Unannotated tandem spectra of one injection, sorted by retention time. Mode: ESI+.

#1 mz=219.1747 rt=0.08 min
98.975	100
116.986	78
134.997	40
177.007	17
195.018	5
153.007	3
99.979	3
56.965	3
117.989	2

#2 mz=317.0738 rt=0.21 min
208.956	100
226.967	49
74.097	35
297.045	24
184.956	21
166.946	16
231.972	15
209.957	12
194.941	11
279.033	11
250.967	11
186.936	8
227.968	8
241.955	7
223.944	6
299.078	4
212.951	3
183.912	3
298.045	3
201.922	3
203.939	3
55.935	3
210.936	3
224.065	2
225.102	2
225.062	2
116.986	2
267.897	2

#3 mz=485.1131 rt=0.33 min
485.113	100
90.977	52
147.003	22
64.978	20
158.964	13
214.968	7
220.935	6
214.990	6
200.952	6
226.952	5
282.979	4
288.920	4
129.103	4
350.896	4
150.179	3
247.171	3

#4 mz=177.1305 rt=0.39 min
93.037	100
160.040	24
177.130	20
109.032	14
163.115	11
153.967	11
149.023	11
95.016	10
134.996	9
114.983	8
118.968	7
79.021	7
116.986	7
133.965	7
94.036	6
84.960	6
98.975	5
132.957	5
115.954	5
61.011	5
136.039	5
158.973	5
59.050	4
162.968	4
135.956	4
75.026	4
73.029	4
88.022	4

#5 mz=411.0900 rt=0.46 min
411.095	100
74.097	6
364.408	6
76.978	5

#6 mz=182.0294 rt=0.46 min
159.013	100
113.964	91
131.974	42
159.969	26
141.959	18
123.044	15
130.982	14
72.937	14
105.034	12
160.014	12
144.998	12
116.966	11
95.049	9
90.948	9
156.998	6
95.086	6
163.061	6
167.056	6
123.081	6
161.010	5
155.070	5
142.050	4
137.097	4
165.091	4
81.070	4
109.101	4
158.017	4
112.967	4

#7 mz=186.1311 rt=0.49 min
144.998	100
163.115	89
79.021	46
93.037	44
95.016	28
119.975	22
61.011	21
90.948	20
145.104	19
163.977	19
113.964	17
133.965	16
162.968	14
75.026	14
118.968	14
116.952	13
125.961	13
123.946	13
130.982	12
168.998	12
164.118	12
132.957	11
115.954	11
134.962	11
117.960	10
107.052	10
128.951	10
105.935	9

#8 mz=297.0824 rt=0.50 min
283.030	100
281.051	38
91.058	30
74.097	28
284.030	25
267.000	15
206.980	14
84.960	13
282.052	12
73.047	12
285.027	9
225.043	9
275.079	4
87.044	4
265.019	4
252.913	4
219.016	4
267.998	3
114.961	3
57.070	3
256.907	3
204.999	3
188.969	2
200.030	2
177.006	2
192.964	2
124.040	2
266.018	2

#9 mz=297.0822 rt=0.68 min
283.030	100
281.051	43
284.031	35
91.058	35
74.097	28
266.999	24
84.960	22
282.052	16
225.044	13
73.047	11
285.029	5
57.070	4
200.970	4
206.979	4
87.044	4
274.915	4
268.001	4
252.914	3
194.941	3
265.019	3
219.017	3
114.961	3
69.070	3
83.086	3
256.905	3
102.970	3
107.096	2
71.086	2

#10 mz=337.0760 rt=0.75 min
337.076	100
74.097	12
252.931	10
264.968	8
314.876	6
129.068	6
84.960	6
192.136	5

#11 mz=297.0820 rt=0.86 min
283.030	100
281.051	38
284.031	37
91.058	31
266.999	28
84.960	26
74.097	23
282.052	13
225.043	13
73.047	11
252.913	6
57.070	5
114.961	4
268.000	4
87.044	4
285.031	4
69.070	4
95.086	3
254.911	3
212.952	3
229.000	3
177.008	3
194.940	3
151.834	3
206.981	2
109.101	2
73.900	2

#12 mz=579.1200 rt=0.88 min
91.058	100
167.056	45
239.095	16
73.047	15
357.070	12
313.344	9
355.070	8
68.878	8
286.009	8
285.006	8
53.037	5

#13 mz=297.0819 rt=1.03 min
283.030	100
281.050	41
91.058	32
74.097	28
84.960	25
284.031	25
266.999	21
225.044	18
285.028	12
73.047	11
282.051	11
212.952	5
252.911	5
194.941	4
268.001	4
265.021	4
57.070	4
87.044	3
89.060	3
266.022	3
99.045	3
109.101	3
114.961	3
105.034	2
69.070	2

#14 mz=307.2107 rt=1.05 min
171.014	100
239.113	40
307.213	28
155.020	17
153.004	14
223.118	13
240.115	11
57.070	9
172.014	8
222.936	7
84.960	4
74.097	4
173.011	3
207.102	3
279.093	3
261.083	3
221.104	2
278.895	2
251.117	2

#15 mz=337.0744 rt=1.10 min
337.074	100
264.967	9
320.900	8
84.960	8
168.049	6
81.070	6
255.737	6
270.029	5
201.162	5
76.084	4
74.097	4

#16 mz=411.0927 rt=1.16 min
411.094	100
191.855	8
74.097	8
71.272	8
217.632	7
83.776	7
87.209	6
51.463	6
50.328	5
52.747	5

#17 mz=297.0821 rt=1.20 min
283.030	100
281.051	44
91.057	43
267.000	26
84.960	24
284.032	23
74.097	19
282.053	13
73.047	12
225.043	10
267.999	7
212.951	6
285.029	5
283.058	5
194.942	5
227.936	5
57.070	4
268.996	4
247.882	3
69.070	3
87.044	3
196.068	3
242.173	3
180.019	3
165.054	3
91.940	3

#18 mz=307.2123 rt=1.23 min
171.014	100
239.113	41
307.212	33
172.014	15
222.936	15
155.019	15
153.004	9
240.116	8
221.104	8
57.070	4
278.896	4
84.960	4
223.118	3
247.008	3
74.097	3
90.977	3
207.102	3
194.941	3
83.049	3
284.048	3
178.946	3
275.233	2
199.955	2

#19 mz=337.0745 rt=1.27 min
337.075	100
264.968	8
320.902	6
131.872	5
84.960	5

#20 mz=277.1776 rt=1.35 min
149.024	100
277.179	37
57.070	29
235.170	26
254.910	19
213.923	19
221.117	16
261.185	14
272.921	13
161.096	11
203.106	8
236.173	5
84.960	5
165.055	4
194.990	4
248.940	4
196.019	4
74.097	4
182.989	3
273.920	3
184.987	3
157.051	3
227.918	3
55.055	3
179.106	3
255.880	2
91.096	2

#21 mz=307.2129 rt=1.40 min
171.014	100
239.113	35
307.212	32
155.019	13
223.119	12
153.003	11
172.014	10
256.880	10
240.115	7
221.102	4
192.964	4
255.881	4
90.977	4
173.011	4
261.063	3
57.070	3
222.936	2
284.878	2
74.097	2
224.119	2
205.001	2

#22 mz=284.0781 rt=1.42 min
192.964	100
234.898	42
262.893	41
205.001	40
261.062	34
174.954	30
233.900	22
190.985	20
261.896	18
284.079	16
74.097	16
193.965	14
194.961	14
200.969	13
116.972	13
152.057	13
186.990	12
262.065	12
239.877	11
211.882	11
244.883	10
238.879	10
220.905	10
176.969	10
206.001	9
194.945	7
241.037	6
218.980	5

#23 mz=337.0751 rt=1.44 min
337.075	100
74.097	20
315.885	10
264.968	9
321.032	7
252.932	7
244.038	6
79.945	5
164.072	5

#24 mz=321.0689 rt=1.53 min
194.941	100
217.957	75
212.951	63
74.097	37
235.968	24
270.894	7
184.957	7
264.967	7
218.959	7
252.931	7
303.140	7
84.960	6
265.967	6
166.946	6
270.942	5
299.061	5
298.891	5
213.952	4
276.960	4
195.942	4
299.893	4
116.861	3
57.054	3
84.080	3

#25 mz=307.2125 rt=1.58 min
171.014	100
239.113	38
307.212	33
192.964	17
155.019	16
153.003	11
223.118	11
172.014	11
256.879	9
90.977	8
261.063	8
240.116	8
284.079	7
221.102	6
173.011	5
220.906	5
74.097	3
205.001	3
222.936	3
260.884	3
84.960	3
224.119	2

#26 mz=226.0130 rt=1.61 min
100.112	100
209.165	31
162.967	16
161.970	12
144.957	6
117.980	6
83.086	4
114.956	4
115.954	4
133.965	4
132.957	3
163.965	3
116.972	3
132.967	3
55.055	3
100.967	3
115.964	3
163.940	3
116.962	2
57.070	2

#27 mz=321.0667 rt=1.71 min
194.941	100
212.952	84
217.957	70
74.097	32
235.967	24
264.968	13
218.959	13
184.956	12
166.946	12
298.890	11
195.941	7
227.938	7
84.960	6
299.060	5
252.932	5
213.953	5
207.973	5
283.030	5
254.928	4
280.042	4
270.897	4
265.019	3
117.101	3
145.102	3
60.032	3
57.070	2

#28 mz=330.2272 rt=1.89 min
171.014	100
223.064	68
239.113	39
225.043	31
299.061	20
155.019	20
307.212	18
124.087	15
153.004	15
172.014	13
165.113	13
308.900	10
207.124	9
240.114	9
74.097	9
308.215	8
222.936	8
98.984	8
221.103	8
173.012	7
227.022	4
223.118	4
95.086	3
285.883	3
241.111	3
84.081	2
89.060	2
127.075	2

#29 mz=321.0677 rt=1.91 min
194.941	100
217.957	72
212.951	67
74.097	24
235.968	21
110.071	19
184.956	11
252.932	10
166.945	10
218.957	10
136.076	9
195.942	9
264.967	9
84.960	5
283.028	5
70.066	5
95.049	5
99.044	4
298.888	4
280.043	4
299.062	4
97.065	4
207.972	4
218.175	3
167.071	3
123.080	3
113.060	3
119.049	3

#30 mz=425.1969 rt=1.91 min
425.197	100
86.097	11
407.184	10
70.065	8
331.189	8
260.993	8
72.081	7
180.106	7
74.097	7
92.091	6

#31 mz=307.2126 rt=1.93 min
171.014	100
239.113	37
307.213	28
155.019	21
172.014	15
192.964	14
223.119	12
153.003	11
261.064	10
240.115	10
284.079	8
221.103	8
95.049	6
205.001	5
173.011	5
260.886	3
207.123	2
151.076	2
256.879	2
174.954	2
220.906	2
111.081	2
59.050	2
241.111	2
99.044	2

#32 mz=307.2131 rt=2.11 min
171.014	100
239.113	36
307.212	24
155.019	17
153.004	12
172.014	12
192.965	11
240.114	10
223.118	9
261.064	8
95.049	6
284.079	6
221.102	5
173.011	5
99.044	4
123.081	3
151.075	3
127.075	3
241.111	3
113.060	3
156.020	3
291.196	3
220.907	3
205.001	3
174.954	2
97.065	2
81.070	2
71.050	2

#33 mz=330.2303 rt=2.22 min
171.014	100
239.113	39
223.064	28
155.019	18
307.211	18
172.014	15
225.043	12
153.003	11
223.118	9
207.124	8
240.114	8
124.087	8
165.113	7
299.062	7
308.213	6
221.102	5
74.097	4
86.097	4
222.936	3
308.899	3

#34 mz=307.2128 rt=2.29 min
171.014	100
239.113	41
307.212	19
155.019	18
153.004	13
172.014	13
223.118	10
240.114	8
95.049	8
192.964	6
99.044	5
261.063	5
221.102	5
151.076	4
284.078	4
123.080	4
173.010	4
291.196	3
113.060	3
260.884	3
127.075	3
85.065	3
111.080	3
86.097	3
109.065	3
156.019	3
137.096	2
224.120	2

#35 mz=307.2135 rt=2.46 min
171.014	100
239.113	38
307.212	22
155.019	18
153.003	13
172.014	12
95.049	11
223.118	10
99.044	8
240.115	8
221.102	6
173.010	6
192.964	5
151.076	4
123.081	4
127.075	4
97.065	4
111.080	4
109.065	4
273.185	4
261.063	4
95.086	3
137.096	3
113.060	3
261.882	3
81.070	3
135.081	3
260.886	3

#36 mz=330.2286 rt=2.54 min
171.014	100
239.113	35
155.019	19
307.212	19
172.014	12
153.003	12
223.118	10
223.064	8
240.114	8
308.213	6
221.102	5
173.010	5
225.043	4
74.097	4
289.201	3
123.081	3
97.065	3
137.009	2
224.119	2

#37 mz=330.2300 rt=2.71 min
171.014	100
239.113	34
155.019	19
307.212	18
153.003	13
172.014	12
223.118	9
240.114	7
223.064	5
221.102	5
173.010	5
308.213	5
123.080	3
225.043	3
95.016	2
267.870	2
285.880	2
97.065	2
289.200	2
95.085	2
101.060	2
137.008	2

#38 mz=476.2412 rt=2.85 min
116.107	100
98.097	41
476.240	9
117.110	7
99.100	3
89.060	2

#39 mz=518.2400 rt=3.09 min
140.107	100
158.118	19
299.061	11
141.111	9
500.239	8
167.055	5
89.060	5
133.086	4
149.024	4
401.171	4
501.243	4
91.058	3
100.076	3
87.044	3
132.044	3
300.061	3
344.977	2
86.097	2

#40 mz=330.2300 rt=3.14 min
171.014	100
239.113	37
307.211	20
155.019	19
153.003	14
172.014	13
223.118	10
240.114	8
221.102	6
308.214	6
173.010	5
223.064	3
156.019	2
241.110	2
289.200	2
95.016	2
123.080	2

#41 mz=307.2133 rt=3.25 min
171.014	100
239.113	41
307.213	25
155.019	17
172.014	14
153.003	13
59.050	11
223.118	10
240.115	8
273.132	8
95.049	8
101.060	6
221.102	6
113.060	6
173.010	5
99.044	5
125.096	5
123.080	4
291.196	4
151.076	4
95.086	4
227.128	4
189.112	4
81.070	3
97.065	3
85.065	3
127.076	3
137.096	3

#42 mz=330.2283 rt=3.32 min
171.014	100
239.113	30
155.019	20
307.211	19
153.004	13
172.014	13
223.118	8
240.114	7
308.213	6
221.102	5
173.010	5
120.045	3
156.019	3
95.016	2
289.201	2
123.081	2

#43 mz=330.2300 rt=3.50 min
171.014	100
239.113	29
155.019	18
307.212	15
153.004	13
172.014	12
223.118	9
240.114	6
308.214	5
173.010	5
221.102	5
156.019	3
95.016	2
123.081	2

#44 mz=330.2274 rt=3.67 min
171.014	100
239.113	37
307.212	20
155.019	19
153.003	14
172.014	12
223.118	9
240.114	8
308.213	6
221.102	6
95.016	6
173.010	5
95.086	5
81.070	5
123.081	4
95.049	4
313.218	4
223.064	4
109.101	3
277.216	3
97.065	3
121.101	3
295.227	3
309.209	3
93.070	3
67.055	2
109.065	2
74.097	2

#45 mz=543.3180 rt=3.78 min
160.133	100
142.123	14
161.137	10
543.318	7
410.208	7
84.081	6
116.107	5
98.096	3
115.964	3
102.091	2
134.973	2
132.044	2
309.124	2
89.060	2
116.962	2

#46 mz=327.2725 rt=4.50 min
95.016	100
327.272	20
77.006	13
95.049	7
96.015	6
293.211	5
151.076	5
275.201	4
95.086	4
81.070	4
235.170	4
113.027	4
83.086	3
179.143	3
97.101	3
97.013	3
109.101	3
69.070	3
118.032	3
67.055	2
71.086	2
109.032	2

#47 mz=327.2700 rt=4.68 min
95.016	100
327.272	21
77.006	15
95.049	6
151.076	5
96.015	5
293.211	5
95.086	4
81.070	4
113.027	4
83.086	4
275.165	4
179.143	3
97.013	3
235.170	3
69.070	3
97.101	3
118.032	3
109.101	3
275.201	2
71.086	2
57.070	2
229.159	2
109.032	2
67.055	2
293.175	2

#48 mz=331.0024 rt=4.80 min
98.984	100
171.014	14
176.989	12
174.992	6
239.113	5
95.086	4
81.070	3
109.101	3
100.989	3
172.014	2
155.019	2
307.212	2
116.995	2
153.003	2

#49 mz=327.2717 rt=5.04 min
95.016	100
77.006	30
327.272	27
96.015	5
97.101	4
81.070	4
95.086	3
83.086	3
69.070	3
97.013	3
309.260	2
109.101	2
113.027	2
71.086	2
109.032	2
118.032	2
67.055	2

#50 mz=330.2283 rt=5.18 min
171.014	100
239.113	36
155.019	19
307.212	18
153.004	17
172.014	12
223.118	9
95.016	8
240.114	8
221.103	7
308.213	6
173.010	5
97.013	5
149.060	4
95.086	4
81.070	3
57.070	3
289.201	2
137.008	2
95.049	2
156.019	2
241.110	2

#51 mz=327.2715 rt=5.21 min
95.016	100
77.006	35
327.272	24
96.015	5
97.101	4
81.070	3
83.086	3
69.070	3
95.086	3
97.013	3
109.032	2
309.261	2
78.005	2
113.027	2
109.101	2

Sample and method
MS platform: Q Exactive
Preparation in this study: Thermo Vanquish UHPLC coupled to Q Exactive, data-dependent acquisition, positive ionisation mode.
Sample: method: Q Exactive, Vanquish, DDA, positive mode
Data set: cyclic peptide 94NPD2 - positive mode
Keywords: gnps
